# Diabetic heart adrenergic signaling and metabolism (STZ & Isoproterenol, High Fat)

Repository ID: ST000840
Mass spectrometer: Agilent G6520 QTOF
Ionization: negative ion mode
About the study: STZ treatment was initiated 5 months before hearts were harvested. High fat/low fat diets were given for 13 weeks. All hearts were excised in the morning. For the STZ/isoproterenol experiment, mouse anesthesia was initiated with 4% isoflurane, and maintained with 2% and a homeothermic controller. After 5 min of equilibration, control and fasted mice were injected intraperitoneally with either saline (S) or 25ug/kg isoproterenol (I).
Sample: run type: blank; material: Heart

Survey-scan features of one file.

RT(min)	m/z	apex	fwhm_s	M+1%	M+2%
6.05	662.720	2.8e3	26	-	-
6.05	460.795	2.6e3	6	-	-
6.05	680.687	2.5e3	26	-	-
6.05	710.725	2.4e3	21	-	-
6.05	743.513	2.3e3	77	-	-
6.05	846.592	2.1e3	30	-	-
6.05	922.565	1.9e3	14	-	-
6.05	730.672	1.9e3	7	-	-
6.05	876.512	1.7e3	11	-	-
6.05	670.733	1.7e3	14	-	-
6.05	786.650	1.5e3	14	-	-
6.05	1046.565	1.5e3	24	-	-
6.05	1004.519	1.4e3	11	-	-
6.06	728.689	2.6e3	23	-	-
6.06	516.836	2.4e3	7	-	-
6.06	558.755	2.1e3	32	-	-
6.06	526.719	2.0e3	29	-	-
6.06	722.671	2.0e3	13	-	-
6.06	280.960	2.0e3	10	-	-
6.06	381.957	1.7e3	14	-	-
6.06	698.459	1.6e3	31	-	-
6.06	828.623	1.5e3	26	-	-
6.06	357.919	1.5e3	18	-	-
6.08	516.767	4.3e3	30	-	-
6.08	434.848	2.9e3	33	-	-
6.08	604.761	2.9e3	28	-	-
6.08	468.837	1.9e3	9	-	-
6.08	768.674	1.7e3	25	-	-
6.08	296.829	1.7e3	33	-	-
6.08	838.571	1.6e3	6	-	-
6.10	284.039	4.0e3	75	-	-
6.10	368.879	3.0e3	43	-	-
6.10	508.753	2.5e3	32	-	-
6.10	682.682	2.2e3	25	-	-
6.10	634.680	2.2e3	29	-	-
6.10	664.717	2.1e3	18	-	-
6.10	498.875	2.0e3	7	-	-
6.10	740.639	1.9e3	15	-	-
6.10	578.704	1.8e3	18	-	-
6.11	518.761	3.1e3	31	-	-
6.11	624.722	2.6e3	27	-	-
6.11	875.515	1.9e3	16	-	-
6.11	674.669	1.9e3	20	-	-
6.11	732.640	1.6e3	18	-	-
6.11	886.585	1.6e3	21	-	-
6.11	896.557	1.6e3	18	-	-
6.13	616.715	2.5e3	20	-	-
6.13	586.674	1.9e3	28	-	-
6.13	836.634	1.6e3	23	-	-
6.13	738.641	1.5e3	20	-	-
6.13	494.804	1.5e3	20	-	-
6.13	798.608	1.4e3	5	-	-
6.13	868.563	1.4e3	12	-	-
6.15	310.921	4.0e3	108	-	-
6.15	468.841	2.8e3	25	-	-
6.15	720.676	2.0e3	25	-	-
6.15	788.636	1.9e3	16	-	-
6.15	632.682	1.8e3	27	-	-
6.15	426.836	1.8e3	32	-	-
6.15	894.595	1.5e3	16	-	-
6.15	958.519	1.5e3	14	-	-
6.15	786.662	1.5e3	9	-	-
6.15	1000.560	1.5e3	14	-	-
6.15	848.580	1.4e3	15	-	-
6.16	576.721	2.8e3	29	-	-
6.16	622.798	2.1e3	8	-	-
6.16	730.681	2.0e3	12	-	-
6.16	904.559	1.5e3	9	66	91
6.16	923.555	1.4e3	21	-	-
6.18	262.917	6.0e3	43	-	-
6.18	574.798	2.3e3	12	-	-
6.18	844.566	2.2e3	16	-	-
6.18	756.529	1.9e3	12	-	-
6.18	566.748	1.7e3	8	-	-
6.20	224.922	3.2e3	23	-	-
6.20	614.715	2.4e3	12	-	-
6.20	1004.522	1.8e3	7	-	-
6.20	381.960	1.5e3	49	-	-
6.20	199.059	1.5e3	29	-	-
6.21	874.510	3.9e3	36	-	-
6.21	450.875	3.4e3	22	-	-
6.21	402.871	2.6e3	23	-	-
6.21	346.914	2.4e3	51	-	-
6.21	622.888	2.4e3	10	-	-
6.21	412.883	2.2e3	44	-	-
6.21	740.648	2.1e3	8	-	-
6.21	492.804	2.1e3	34	-	-
6.21	856.559	1.8e3	22	-	-
6.21	904.581	1.6e3	8	-	-
6.21	850.564	1.6e3	21	-	-
6.21	959.942	1.5e3	39	-	-
6.21	600.765	1.5e3	12	-	-
6.21	463.945	1.5e3	7	-	-
6.21	952.557	1.5e3	17	-	-
6.23	386.844	2.6e3	35	-	-
6.23	320.874	2.2e3	30	-	-
6.23	722.683	1.7e3	9	-	-
6.23	838.576	1.7e3	7	-	-
6.23	924.557	1.7e3	22	77	-
6.23	1038.511	1.5e3	5	-	-
6.25	566.877	1.6e3	10	-	-
6.25	958.505	1.6e3	24	-	-
6.25	580.798	1.6e3	6	-	-
6.25	906.557	1.5e3	13	-	-
6.26	410.887	5.9e3	37	-	-
6.26	876.525	2.5e3	13	49	-
6.26	428.833	1.5e3	16	-	-
6.26	452.872	1.5e3	23	-	-
6.26	628.806	1.5e3	13	-	-
6.26	770.685	1.4e3	4	-	-
6.28	328.887	5.3e3	43	-	-
6.28	362.882	4.0e3	29	-	-
6.28	280.883	3.7e3	31	-	-
6.28	282.880	2.8e3	25	-	-
6.28	900.549	2.6e3	50	-	-
6.28	388.841	1.8e3	33	-	-
6.28	508.828	1.8e3	19	-	-
6.28	185.033	1.8e3	20	-	-
6.28	404.869	1.7e3	25	-	-
6.28	160.989	1.5e3	13	-	-
6.30	526.882	3.0e3	35	-	-
6.30	364.879	2.4e3	32	-	-
6.30	264.916	2.1e3	43	-	-
6.30	444.113	1.6e3	38	-	-
6.30	510.830	1.6e3	23	-	-
6.31	981.555	2.7e3	33	66	-
6.31	57.031	2.0e3	16	-	-
6.31	528.877	1.8e3	4	-	-
6.31	333.951	1.8e3	41	-	-
6.31	552.835	1.8e3	18	-	-
6.31	415.953	1.7e3	37	-	-
6.31	592.914	1.6e3	6	-	-
6.31	634.842	1.6e3	7	-	-
6.33	330.885	2.2e3	47	-	-
6.33	470.841	1.9e3	20	-	-
6.33	1062.543	1.8e3	10	-	-
6.33	756.519	1.8e3	9	-	-
6.33	486.872	1.6e3	28	-	-
6.35	344.918	6.2e3	52	-	-
6.35	492.888	5.5e3	34	-	-
6.35	444.883	2.9e3	30	-	-
6.35	484.872	2.7e3	26	-	-
6.35	540.807	2.4e3	34	-	-
6.35	446.881	1.8e3	23	-	-
6.35	845.588	1.8e3	14	-	-
6.35	296.911	1.8e3	31	-	-
6.35	637.194	1.6e3	21	-	-
6.36	704.860	2.8e3	8	-	-
6.36	322.955	2.4e3	49	-	-
6.36	875.510	2.1e3	23	-	-
6.36	338.921	1.8e3	15	-	-
6.36	378.913	1.6e3	19	-	-
6.38	590.912	4.3e3	7	-	-
6.38	516.844	3.6e3	24	-	-
6.38	580.869	3.0e3	7	-	-
6.38	550.842	2.6e3	21	-	-
6.38	494.886	2.4e3	44	-	-
6.38	635.188	2.0e3	67	-	-
6.38	518.844	1.5e3	27	-	-
6.39	742.513	4.5e3	80	-	-
6.39	404.955	1.9e3	54	-	-
6.39	566.874	1.9e3	20	-	-
6.39	474.840	1.8e3	31	-	-
6.39	238.954	1.8e3	33	-	-
6.39	1168.523	1.5e3	10	-	-
6.41	215.022	6.3e3	47	-	-
6.41	443.113	4.2e3	171	-	-
6.41	845.578	1.9e3	26	-	-
6.41	534.875	1.9e3	39	-	-
6.41	616.850	1.7e3	10	-	-
6.43	429.356	4.5e3	47	40	-
6.43	217.020	2.5e3	44	-	-
6.43	428.914	2.4e3	30	-	-
6.43	896.561	1.8e3	35	-	-
6.43	1063.560	1.7e3	6	-	-
6.43	790.524	1.6e3	8	-	-
6.44	442.117	3.3e3	174	-	-
6.44	857.422	2.5e3	26	-	-
6.44	252.034	1.6e3	12	-	-
6.46	416.882	2.1e3	80	-	-
6.46	796.853	1.7e3	7	-	-
6.46	282.962	1.4e3	32	-	-
6.48	1062.562	2.1e3	12	-	-
6.48	824.702	1.6e3	11	-	-
6.49	367.228	3.2e3	135	-	-
6.49	599.916	2.0e3	4	-	-
6.49	754.859	1.7e3	6	-	-
6.49	716.870	1.5e3	8	-	-
6.49	557.915	1.4e3	7	-	-
6.51	275.996	3.4e3	62	-	-
6.51	552.923	2.4e3	19	-	-
6.51	612.782	2.3e3	26	-	-
6.51	446.960	1.8e3	17	-	-
6.51	640.843	1.7e3	14	-	-
6.51	566.954	1.4e3	21	-	-
6.53	603.972	2.5e3	6	-	-
6.53	545.953	2.5e3	24	-	-
6.53	608.964	1.8e3	17	-	-
6.53	369.226	1.7e3	41	-	-
6.53	620.825	1.5e3	7	-	-
